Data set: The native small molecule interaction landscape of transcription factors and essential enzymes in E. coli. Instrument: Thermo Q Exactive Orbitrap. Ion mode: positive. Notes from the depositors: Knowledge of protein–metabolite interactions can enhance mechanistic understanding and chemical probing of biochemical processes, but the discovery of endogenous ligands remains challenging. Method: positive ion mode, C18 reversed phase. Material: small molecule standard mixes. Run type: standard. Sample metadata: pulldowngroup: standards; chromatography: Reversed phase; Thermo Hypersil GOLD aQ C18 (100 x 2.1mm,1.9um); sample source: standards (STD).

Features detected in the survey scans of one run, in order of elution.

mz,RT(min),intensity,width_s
865.553,8.57,1.2e5,43
193.131,8.59,7.7e4,14
467.801,8.59,5.6e4,44
693.525,8.59,4.5e4,9
183.138,8.59,4.0e4,7
264.873,8.61,4.7e4,7
197.118,8.61,4.7e4,6
259.066,8.61,4.5e4,12
325.272,8.61,4.3e4,6
283.226,8.61,4.0e4,20
307.189,8.62,5.3e4,61
265.216,8.62,5.1e4,18
394.353,8.62,5.0e4,14
327.178,8.62,4.4e4,20
371.225,8.62,3.9e4,6
576.494,8.64,7.5e4,7
587.308,8.64,4.5e4,11
337.272,8.64,4.3e4,26
233.153,8.64,4.3e4,7
494.191,8.64,4.0e4,19
847.840,8.66,4.2e5,8
535.520,8.66,9.9e4,13
622.625,8.66,8.1e4,7
537.876,8.66,6.4e4,5
551.515,8.66,6.0e4,4
286.931,8.66,5.5e4,9
221.190,8.66,5.3e4,12
644.493,8.66,5.2e4,7
339.344,8.66,4.8e4,4
513.233,8.66,4.6e4,14
678.462,8.67,3.3e5,8
568.579,8.67,3.0e5,9
624.641,8.67,3.0e5,8
664.482,8.67,2.4e5,5
632.456,8.67,1.9e5,7
299.305,8.67,1.6e5,8
537.205,8.67,1.2e5,7
543.543,8.67,1.0e5,7
627.430,8.67,8.9e4,8
254.247,8.67,8.0e4,9
284.331,8.67,7.3e4,59
341.267,8.67,5.6e4,14
169.122,8.67,5.6e4,29
907.954,8.67,4.3e4,9
575.489,8.69,1.8e5,7
257.151,8.69,5.6e4,25
276.946,8.69,4.3e4,8
335.183,8.69,4.2e4,6
457.242,8.69,4.2e4,10
334.170,8.71,5.2e4,7
239.201,8.71,4.9e4,44
499.828,8.71,4.4e4,9
512.503,8.71,3.8e4,12
439.382,8.72,4.4e4,39
327.299,8.72,3.6e4,10
163.075,8.74,4.4e4,9
571.461,8.74,4.1e4,13
265.142,8.74,4.0e4,13
299.062,8.76,4.2e4,9
253.105,8.76,4.0e4,12
394.353,8.78,5.3e4,4
551.503,8.78,4.5e4,14
636.532,8.78,4.5e4,6
221.190,8.79,4.2e4,19
367.210,8.79,3.9e4,7
207.174,8.79,3.8e4,26
197.118,8.81,4.5e4,28
264.873,8.81,4.2e4,11
515.413,8.83,7.4e4,10
531.386,8.83,5.3e4,25
167.143,8.83,3.9e4,23
585.533,8.84,1.1e5,16
523.471,8.84,6.5e4,7
275.164,8.84,4.4e4,7
291.194,8.84,4.3e4,46
253.253,8.84,3.8e4,7
513.419,8.84,3.7e4,8
628.500,8.86,4.0e4,4
563.552,8.88,3.5e5,17
253.180,8.88,4.5e4,15
285.279,8.88,4.0e4,15
271.227,8.88,3.7e4,14
281.210,8.90,4.0e4,9
647.262,8.90,4.0e4,8
223.132,8.90,3.6e4,5
549.537,8.91,6.8e4,5
302.248,8.93,3.8e4,7
283.299,8.95,4.4e4,7
192.008,8.95,4.2e4,26
269.174,8.95,3.8e4,11
832.241,8.97,1.2e5,6
177.993,8.97,6.3e4,38
875.972,8.97,5.1e4,34
255.158,8.97,4.7e4,36
371.226,8.97,4.6e4,13
772.274,8.98,9.1e4,4
571.461,8.98,3.8e4,8
193.131,9.00,4.6e4,18
385.184,9.00,4.3e4,32
337.931,9.00,3.9e4,13
299.062,9.00,3.8e4,23
573.533,9.02,4.2e5,8
609.605,9.02,5.0e4,6
343.268,9.02,3.8e4,26
367.210,9.02,3.6e4,11
494.191,9.02,3.5e4,5
185.115,9.04,3.9e4,12
291.157,9.04,3.5e4,11
643.612,9.05,1.3e5,16
437.311,9.07,4.2e4,34
453.860,9.07,4.0e4,20
394.354,9.07,3.6e4,13
528.499,9.09,8.7e4,28
196.957,9.11,3.3e4,6
513.508,9.13,1.2e5,25
628.500,9.13,4.2e4,9
209.190,9.13,3.5e4,11
281.100,9.14,3.3e4,6
353.194,9.16,3.7e4,14
363.309,9.16,3.6e4,19
369.352,9.18,4.0e4,28
605.624,9.20,4.0e4,4
299.147,9.21,3.8e4,26
647.262,9.23,4.4e4,19
679.430,9.23,4.4e4,5
253.253,9.23,3.5e4,7
512.504,9.25,3.2e5,27
946.052,9.25,4.7e4,23
307.152,9.25,3.3e4,20
308.973,9.29,6.5e4,57
253.180,9.29,3.8e4,11
174.933,9.29,3.6e4,14
907.956,9.29,3.5e4,4
320.256,9.30,3.7e4,22
323.952,9.32,4.4e4,30
193.970,9.32,4.4e4,24
219.016,9.34,5.2e4,45
191.107,9.34,3.8e4,30
183.138,9.34,3.7e4,4
219.063,9.34,3.7e4,13
846.937,9.36,5.2e4,40
861.956,9.36,4.7e4,22
355.173,9.36,4.6e4,39
197.117,9.36,4.6e4,17
265.216,9.36,3.8e4,23
430.913,9.37,1.7e5,9
158.964,9.37,1.7e5,5
362.926,9.37,1.4e5,13
498.901,9.37,6.3e4,9
974.899,9.37,5.9e4,9
921.970,9.37,5.3e4,11
457.242,9.37,5.3e4,32
223.206,9.37,4.5e4,12
660.488,9.39,2.1e5,10
286.931,9.39,5.8e4,12
235.133,9.39,4.9e4,43
160.953,9.39,4.4e4,18
367.173,9.39,4.3e4,42
444.337,9.39,3.8e4,13
647.558,9.41,2.5e5,18
666.687,9.41,2.0e5,11
607.565,9.41,1.8e5,17
579.547,9.41,6.8e4,6
571.574,9.41,6.3e4,7
276.946,9.41,5.0e4,17
371.226,9.41,4.9e4,17
181.085,9.41,4.8e4,39
171.062,9.41,4.2e4,7
628.499,9.41,4.2e4,20
291.230,9.41,3.7e4,11
665.490,9.42,4.2e5,8
692.515,9.42,3.7e5,9
281.294,9.42,2.9e5,9
706.494,9.42,2.8e5,9
633.604,9.42,7.9e4,7
907.955,9.42,5.1e4,33
795.654,9.42,5.0e4,22
299.305,9.42,4.7e4,11
499.826,9.42,4.7e4,13
959.063,9.42,4.7e4,44
585.532,9.42,3.9e4,5
327.078,9.42,3.8e4,10
309.326,9.44,2.7e5,9
603.521,9.44,1.8e5,8
650.656,9.44,1.3e5,9
642.603,9.44,7.8e4,16
282.270,9.44,7.0e4,13
655.462,9.44,6.3e4,5
369.122,9.44,4.4e4,25
155.106,9.44,4.2e4,11
327.336,9.46,6.7e4,11
339.251,9.46,5.1e4,26
901.723,9.46,4.8e4,5
281.210,9.46,4.8e4,8
221.190,9.46,4.0e4,12
307.262,9.48,5.7e4,45
253.946,9.48,5.5e4,38
725.396,9.49,3.9e5,9
730.352,9.49,1.8e5,9
232.034,9.49,4.0e4,11
906.259,9.51,6.2e4,6
475.297,9.51,3.6e4,11
253.180,9.53,4.6e4,23
169.122,9.53,4.1e4,5
343.267,9.53,3.7e4,14
367.209,9.54,3.9e4,16
551.503,9.58,2.3e5,11
371.226,9.58,4.0e4,8
591.496,9.60,3.0e5,11
586.541,9.60,5.5e4,7
893.938,9.60,4.5e4,14
181.158,9.60,4.3e4,12
675.294,9.60,4.3e4,11
339.345,9.60,3.5e4,16
192.008,9.62,5.2e4,12
614.568,9.62,4.6e4,13
365.321,9.62,4.4e4,4
591.583,9.63,2.5e5,22
227.127,9.63,3.8e4,11
385.184,9.65,4.2e4,21
209.190,9.67,4.0e4,25
353.194,9.67,4.0e4,20
365.194,9.67,3.8e4,15
191.107,9.67,3.5e4,5
291.230,9.67,3.4e4,11
317.172,9.69,3.7e4,9
241.990,9.69,3.6e4,10
617.512,9.70,8.9e4,11
577.519,9.70,5.8e4,10
393.279,9.70,3.9e4,10
577.568,9.74,6.6e4,9
283.226,9.76,3.3e4,12
974.899,9.78,4.3e4,25
367.210,9.79,3.6e4,13
335.183,9.81,4.1e4,12
494.192,9.81,3.6e4,9
563.553,9.83,3.5e4,4
155.107,9.85,3.9e4,14
202.964,9.85,3.2e4,15
